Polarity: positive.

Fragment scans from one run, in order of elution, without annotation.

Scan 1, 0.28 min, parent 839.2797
LARGE (above 40% of base peak) at m/z 439.121.
MEDIUM (10-40%) at m/z 143.071; 440.125; 441.123.
SMALL (below 10%) at m/z 97.030; 113.059; 185.080; 203.093; 221.100; 330.110; 423.148; 585.199.

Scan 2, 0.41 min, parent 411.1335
LARGE (above 40% of base peak) at m/z 211.054; 220.060; 259.049; 301.086; 319.071.
MEDIUM (10-40%) at m/z 85.030; 97.027; 127.038; 157.016; 202.049; 217.039; 277.059; 283.076; 292.084; 320.073; 321.102; 337.080; 411.134.

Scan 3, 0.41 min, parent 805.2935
LARGE (above 40% of base peak) at m/z 805.295.
MEDIUM (10-40%) at m/z 411.133.
SMALL (below 10%) at m/z 143.071; 182.078; 283.079; 292.081; 301.086; 321.101; 402.125; 405.135; 412.144; 423.147; 492.153; 622.028; 685.236; 802.278; 802.783; 803.289.

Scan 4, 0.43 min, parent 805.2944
LARGE (above 40% of base peak) at m/z 805.295.
MEDIUM (10-40%) at m/z 411.133.
SMALL (below 10%) at m/z 143.071; 203.093; 283.074; 292.082; 301.087; 321.101; 405.140; 412.136; 423.150; 492.162; 492.658; 585.201; 622.029; 643.237; 802.282; 802.781.

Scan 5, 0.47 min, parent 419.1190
LARGE (above 40% of base peak) at m/z 131.002; 275.021; 335.044.
MEDIUM (10-40%) at m/z 85.030; 97.029; 140.067; 191.003; 198.969; 220.059; 233.013; 234.992; 240.075; 245.012; 257.010; 258.986; 330.108; 345.027; 347.042.

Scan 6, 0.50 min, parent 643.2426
LARGE (above 40% of base peak) at m/z 643.242.
MEDIUM (10-40%) at m/z 330.107.
SMALL (below 10%) at m/z 143.071; 217.038; 220.061; 240.076; 249.082; 300.099; 312.097; 321.101; 331.110; 423.149; 424.153; 463.181; 464.185; 523.200; 583.220; 625.235.

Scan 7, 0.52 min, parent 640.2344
LARGE (above 40% of base peak) at m/z 330.107.
MEDIUM (10-40%) at m/z 240.075; 300.097; 321.102.
SMALL (below 10%) at m/z 97.028; 143.070; 203.091; 220.059; 229.066; 249.078; 312.095; 331.110; 423.147; 463.179; 523.201; 583.221; 625.229; 640.232.

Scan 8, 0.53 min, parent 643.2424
LARGE (above 40% of base peak) at m/z 643.242.
MEDIUM (10-40%) at m/z 330.107.
SMALL (below 10%) at m/z 143.070; 220.059; 229.065; 240.075; 249.081; 300.096; 312.096; 321.103; 322.105; 331.111; 332.104; 423.148; 463.179; 583.223; 584.223; 625.230.

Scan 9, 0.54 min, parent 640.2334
LARGE (above 40% of base peak) at m/z 330.108.
MEDIUM (10-40%) at m/z 240.075; 300.097; 321.101.
SMALL (below 10%) at m/z 97.030; 143.070; 185.081; 203.092; 229.062; 249.082; 312.097; 331.109; 423.148; 463.177; 523.196; 583.222; 625.230; 640.229.

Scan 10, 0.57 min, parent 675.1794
LARGE (above 40% of base peak) at m/z 335.042; 555.137.
MEDIUM (10-40%) at m/z 174.969; 191.000; 232.002; 245.010; 275.022; 334.034; 336.043; 421.077; 495.117; 556.140; 557.145; 643.245.
SMALL (below 10%) at m/z 233.011; 257.012; 337.045; 361.060.

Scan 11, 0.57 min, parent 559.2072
LARGE (above 40% of base peak) at m/z 330.107.
MEDIUM (10-40%) at m/z 220.059; 240.075; 249.080; 300.096; 321.103; 333.063.
SMALL (below 10%) at m/z 143.070; 156.958; 172.041; 190.999; 229.066; 277.061; 312.096; 331.106; 351.073; 377.109; 393.083.

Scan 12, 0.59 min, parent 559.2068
LARGE (above 40% of base peak) at m/z 330.107.
MEDIUM (10-40%) at m/z 240.076; 321.102; 331.109; 333.063.
SMALL (below 10%) at m/z 175.029; 177.058; 198.967; 202.050; 241.044; 249.081; 300.093; 312.096; 319.065; 351.071; 377.111; 392.079; 393.088.

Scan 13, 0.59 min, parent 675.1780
LARGE (above 40% of base peak) at m/z 335.043; 555.136.
MEDIUM (10-40%) at m/z 191.001; 232.003; 233.009; 275.022; 333.059; 334.034; 361.059; 421.081; 422.085; 495.114; 553.143; 556.141; 557.140.
SMALL (below 10%) at m/z 293.028; 336.048; 643.244.

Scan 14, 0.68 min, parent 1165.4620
LARGE (above 40% of base peak) at m/z 143.071; 203.091; 221.103.
MEDIUM (10-40%) at m/z 97.029; 144.073; 145.050; 185.081; 325.113; 383.153.
SMALL (below 10%) at m/z 113.060; 163.062; 222.105; 523.198; 545.214; 643.240; 644.243; 974.824.

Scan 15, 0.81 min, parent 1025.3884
LARGE (above 40% of base peak) at m/z 1025.391.
SMALL (below 10%) at m/z 643.252.

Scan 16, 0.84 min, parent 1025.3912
LARGE (above 40% of base peak) at m/z 1025.388.
SMALL (below 10%) at m/z 521.176; 643.239; 644.023.

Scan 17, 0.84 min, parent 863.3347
LARGE (above 40% of base peak) at m/z 863.334.
SMALL (below 10%) at m/z 622.040; 701.211.

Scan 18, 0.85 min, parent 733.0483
LARGE (above 40% of base peak) at m/z 131.002; 622.029; 644.008.
MEDIUM (10-40%) at m/z 377.015; 602.023.
SMALL (below 10%) at m/z 115.040; 149.013; 623.028.

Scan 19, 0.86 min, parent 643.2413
LARGE (above 40% of base peak) at m/z 643.241.
SMALL (below 10%) at m/z 240.076; 249.078; 300.103; 301.126; 321.101; 330.106; 370.091; 423.147; 463.179; 561.157; 602.021; 622.026; 625.231.

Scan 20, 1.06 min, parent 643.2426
LARGE (above 40% of base peak) at m/z 643.242.
MEDIUM (10-40%) at m/z 602.020.
SMALL (below 10%) at m/z 423.167.

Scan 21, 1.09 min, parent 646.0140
LARGE (above 40% of base peak) at m/z 643.240; 644.011.
MEDIUM (10-40%) at m/z 644.244.
SMALL (below 10%) at m/z 423.144; 625.231.

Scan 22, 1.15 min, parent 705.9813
LARGE (above 40% of base peak) at m/z 644.011.
MEDIUM (10-40%) at m/z 602.027; 645.012; 705.985.
SMALL (below 10%) at m/z 539.165; 622.029; 685.982; 702.291; 703.302.

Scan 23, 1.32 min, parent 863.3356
LARGE (above 40% of base peak) at m/z 863.338.
SMALL (below 10%) at m/z 191.027; 221.103; 402.128; 622.026.

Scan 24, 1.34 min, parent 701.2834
LARGE (above 40% of base peak) at m/z 701.281.
MEDIUM (10-40%) at m/z 191.031; 644.008.
SMALL (below 10%) at m/z 602.050; 622.025; 645.013.

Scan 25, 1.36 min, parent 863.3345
LARGE (above 40% of base peak) at m/z 863.334.
SMALL (below 10%) at m/z 191.028; 301.079; 330.103; 399.105; 440.158; 440.670; 597.212; 598.205.

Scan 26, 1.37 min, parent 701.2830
LARGE (above 40% of base peak) at m/z 701.282.
MEDIUM (10-40%) at m/z 644.011.
SMALL (below 10%) at m/z 191.029; 602.022; 643.234; 645.020.

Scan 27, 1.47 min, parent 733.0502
LARGE (above 40% of base peak) at m/z 622.030; 644.012.
MEDIUM (10-40%) at m/z 131.001; 377.016; 602.026; 645.012.
SMALL (below 10%) at m/z 149.010; 335.043; 386.035; 623.023.

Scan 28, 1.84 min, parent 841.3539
LARGE (above 40% of base peak) at m/z 143.070.
MEDIUM (10-40%) at m/z 144.073; 161.082; 185.081; 203.091; 221.100.
SMALL (below 10%) at m/z 85.030; 97.031; 127.039; 127.077; 145.047; 186.083; 205.093; 622.024.

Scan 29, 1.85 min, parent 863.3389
LARGE (above 40% of base peak) at m/z 863.338.
MEDIUM (10-40%) at m/z 243.084.
SMALL (below 10%) at m/z 550.200; 622.019; 622.059; 644.011.

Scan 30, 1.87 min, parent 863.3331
LARGE (above 40% of base peak) at m/z 863.339.
MEDIUM (10-40%) at m/z 243.083.
SMALL (below 10%) at m/z 622.024; 644.007.

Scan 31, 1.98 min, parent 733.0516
LARGE (above 40% of base peak) at m/z 131.001; 622.030; 644.010.
MEDIUM (10-40%) at m/z 115.037; 149.012; 335.042; 377.021; 623.033; 645.012.
SMALL (below 10%) at m/z 276.153; 602.016.

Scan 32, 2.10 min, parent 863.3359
LARGE (above 40% of base peak) at m/z 863.335.
SMALL (below 10%) at m/z 143.069; 440.165; 550.201; 550.697; 622.030.

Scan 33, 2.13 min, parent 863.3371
LARGE (above 40% of base peak) at m/z 863.337.
MEDIUM (10-40%) at m/z 550.198.
SMALL (below 10%) at m/z 350.120; 440.154.

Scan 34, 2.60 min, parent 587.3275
LARGE (above 40% of base peak) at m/z 307.004.
MEDIUM (10-40%) at m/z 156.011; 285.019; 287.017; 558.015; 584.293; 585.291.
SMALL (below 10%) at m/z 89.059; 111.046; 133.085; 308.009; 322.974; 325.011; 340.981; 358.989; 413.980; 475.997; 495.219.

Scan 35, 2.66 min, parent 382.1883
LARGE (above 40% of base peak) at m/z 147.044; 204.102; 382.187.
MEDIUM (10-40%) at m/z 115.959; 137.058; 148.115; 191.103; 197.130; 202.107; 251.181; 269.194; 311.201.

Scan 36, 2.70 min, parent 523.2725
LARGE (above 40% of base peak) at m/z 523.272.
MEDIUM (10-40%) at m/z 520.264; 521.263.
SMALL (below 10%) at m/z 89.059; 95.049; 99.045; 107.051; 127.076; 133.086; 147.046; 174.079; 177.115; 189.070; 199.096; 204.101; 261.142; 498.253; 520.756.

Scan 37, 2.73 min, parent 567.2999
LARGE (above 40% of base peak) at m/z 567.299.
MEDIUM (10-40%) at m/z 133.085; 565.291.
SMALL (below 10%) at m/z 73.030; 86.097; 89.059; 111.043; 151.037; 275.162; 305.154; 307.116; 354.183; 564.289; 564.792; 565.194.

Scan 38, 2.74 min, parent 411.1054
LARGE (above 40% of base peak) at m/z 411.106.
MEDIUM (10-40%) at m/z 287.055.
SMALL (below 10%) at m/z 120.081; 147.044; 149.060; 151.038; 202.110; 227.059; 231.063; 244.041; 245.073; 272.028; 299.190.

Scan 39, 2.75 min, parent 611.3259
LARGE (above 40% of base peak) at m/z 611.324.
MEDIUM (10-40%) at m/z 608.311.
SMALL (below 10%) at m/z 89.059; 133.085; 134.089; 137.057; 177.113; 243.122; 303.175; 343.165; 344.172; 393.205; 472.189; 558.011; 608.816; 609.260; 609.318; 609.823.

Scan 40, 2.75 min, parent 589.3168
LARGE (above 40% of base peak) at m/z 589.312.
MEDIUM (10-40%) at m/z 558.015; 586.049; 586.305.
SMALL (below 10%) at m/z 87.044; 89.061; 133.088; 151.040; 559.029; 586.194; 586.802.

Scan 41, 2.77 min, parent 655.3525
LARGE (above 40% of base peak) at m/z 655.351.
MEDIUM (10-40%) at m/z 652.343.
SMALL (below 10%) at m/z 87.043; 89.061; 133.086; 137.059; 177.112; 287.151; 343.153; 365.142; 393.211; 622.021; 652.841; 653.338; 653.852.

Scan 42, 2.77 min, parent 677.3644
LARGE (above 40% of base peak) at m/z 677.365.
MEDIUM (10-40%) at m/z 674.354.
SMALL (below 10%) at m/z 133.086; 134.092; 137.061; 151.038; 177.111; 305.154; 317.184; 343.152; 353.152; 375.208; 674.858; 675.357; 675.861.

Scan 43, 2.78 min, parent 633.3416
LARGE (above 40% of base peak) at m/z 633.335.
MEDIUM (10-40%) at m/z 133.086; 630.327.
SMALL (below 10%) at m/z 89.057; 134.091; 137.058; 151.043; 177.110; 202.112; 343.156; 386.227; 433.214.

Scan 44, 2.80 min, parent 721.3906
LARGE (above 40% of base peak) at m/z 721.391.
MEDIUM (10-40%) at m/z 718.390; 718.883.
SMALL (below 10%) at m/z 86.097; 89.058; 113.059; 133.087; 137.062; 151.041; 159.079; 177.111; 337.090; 457.178; 481.266; 622.028; 629.270; 694.235; 719.388.

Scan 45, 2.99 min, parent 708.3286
LARGE (above 40% of base peak) at m/z 613.291; 614.293.
MEDIUM (10-40%) at m/z 151.039; 396.181; 410.199; 467.255; 611.276; 708.328.
SMALL (below 10%) at m/z 137.060; 147.044; 152.043; 259.097; 397.182; 411.201; 439.223; 468.261; 612.281; 615.301.

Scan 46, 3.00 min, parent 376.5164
LARGE (above 40% of base peak) at m/z 151.040; 152.042.
MEDIUM (10-40%) at m/z 259.097.
SMALL (below 10%) at m/z 123.045; 131.002; 137.061; 147.045; 153.045; 160.989; 173.059; 193.050; 227.070; 229.053; 279.096; 296.104; 311.126; 356.264; 374.275.

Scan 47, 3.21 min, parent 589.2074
LARGE (above 40% of base peak) at m/z 151.040.
MEDIUM (10-40%) at m/z 137.060; 199.040; 231.065; 297.112; 321.112; 429.131.
SMALL (below 10%) at m/z 152.042; 189.055; 233.078; 257.080; 323.126; 339.087; 401.141; 417.131; 419.149; 464.217; 553.189.

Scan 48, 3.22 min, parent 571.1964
LARGE (above 40% of base peak) at m/z 151.039.
MEDIUM (10-40%) at m/z 133.086; 137.061; 166.091; 231.066; 243.102; 297.112; 321.114.
SMALL (below 10%) at m/z 73.030; 89.060; 152.041; 232.085; 257.078; 342.111; 373.145; 389.139; 429.135; 448.140.

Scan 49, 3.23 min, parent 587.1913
LARGE (above 40% of base peak) at m/z 151.039.
MEDIUM (10-40%) at m/z 137.059; 152.043; 199.039; 231.066; 297.113.
SMALL (below 10%) at m/z 175.039; 187.074; 257.081; 283.096; 293.080; 311.089; 321.114; 417.133; 429.133; 463.139; 553.183; 558.017.

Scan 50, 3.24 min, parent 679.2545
LARGE (above 40% of base peak) at m/z 151.039.
MEDIUM (10-40%) at m/z 137.059; 152.044; 205.086; 233.084; 307.099; 308.105; 323.128; 339.124; 341.142.
SMALL (below 10%) at m/z 217.086; 283.095; 309.112; 321.114; 326.116; 337.112; 365.136; 369.132.

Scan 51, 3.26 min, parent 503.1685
LARGE (above 40% of base peak) at m/z 503.167.
MEDIUM (10-40%) at m/z 151.041.
SMALL (below 10%) at m/z 119.087; 137.060; 175.074; 407.175; 409.183; 445.203; 454.262; 501.270.

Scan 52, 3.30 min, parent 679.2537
LARGE (above 40% of base peak) at m/z 151.039.
MEDIUM (10-40%) at m/z 137.024; 137.060; 152.042; 259.101; 297.110; 313.110; 326.115; 339.125.
SMALL (below 10%) at m/z 191.071; 205.083; 293.084; 307.094; 321.115; 323.127; 335.125; 337.103; 341.129.

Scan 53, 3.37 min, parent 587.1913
LARGE (above 40% of base peak) at m/z 151.039.
MEDIUM (10-40%) at m/z 152.041; 255.101; 283.097; 407.147.
SMALL (below 10%) at m/z 137.062; 153.047; 195.080; 223.074; 227.109; 233.083; 240.078; 256.104; 284.098; 389.137; 558.018; 584.162.

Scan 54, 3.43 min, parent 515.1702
LARGE (above 40% of base peak) at m/z 267.066; 391.119.
MEDIUM (10-40%) at m/z 137.059; 151.039; 239.070; 268.071; 392.123; 515.165.
SMALL (below 10%) at m/z 130.999; 138.065; 153.054; 331.059; 359.123; 360.126; 376.102; 393.118; 462.272; 474.331.

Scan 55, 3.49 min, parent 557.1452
LARGE (above 40% of base peak) at m/z 151.039; 555.162.
MEDIUM (10-40%) at m/z 163.075; 281.042; 433.087.
SMALL (below 10%) at m/z 137.058; 152.039; 277.087; 283.064; 315.104; 347.140; 357.113; 385.108; 387.122; 402.105; 417.135; 481.161; 555.312.

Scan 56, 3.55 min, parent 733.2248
LARGE (above 40% of base peak) at m/z 733.225.
MEDIUM (10-40%) at m/z 151.039; 705.228; 731.210.
SMALL (below 10%) at m/z 137.060; 152.043; 259.098; 297.107; 325.154; 355.261; 356.266; 373.270; 395.107; 405.117; 447.242; 644.008; 689.203; 706.236.

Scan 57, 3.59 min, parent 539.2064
LARGE (above 40% of base peak) at m/z 137.060; 151.039; 191.070; 317.118; 321.113.
MEDIUM (10-40%) at m/z 175.076; 187.076; 201.092; 303.101; 307.096; 318.122; 322.115; 333.113; 335.128; 347.128; 348.131; 349.145; 359.129.

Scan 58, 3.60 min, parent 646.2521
LARGE (above 40% of base peak) at m/z 297.112.
MEDIUM (10-40%) at m/z 137.060; 187.075; 201.091; 298.116; 321.112; 333.113; 335.129.
SMALL (below 10%) at m/z 175.076; 265.087; 291.102; 299.126; 303.102; 307.097; 317.117; 347.127; 349.143; 521.196.

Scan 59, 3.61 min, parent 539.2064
LARGE (above 40% of base peak) at m/z 137.060; 151.039; 191.071; 317.118; 321.113; 347.128.
MEDIUM (10-40%) at m/z 175.075; 187.076; 201.091; 303.102; 307.096; 318.121; 322.115; 333.112; 335.127; 348.133; 349.143; 359.128.

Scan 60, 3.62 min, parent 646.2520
LARGE (above 40% of base peak) at m/z 297.112.
MEDIUM (10-40%) at m/z 137.060; 187.076; 201.091; 298.116; 321.113; 333.113; 335.128.
SMALL (below 10%) at m/z 175.075; 265.087; 299.126; 303.102; 307.097; 317.118; 323.128; 336.133; 347.128; 521.197.
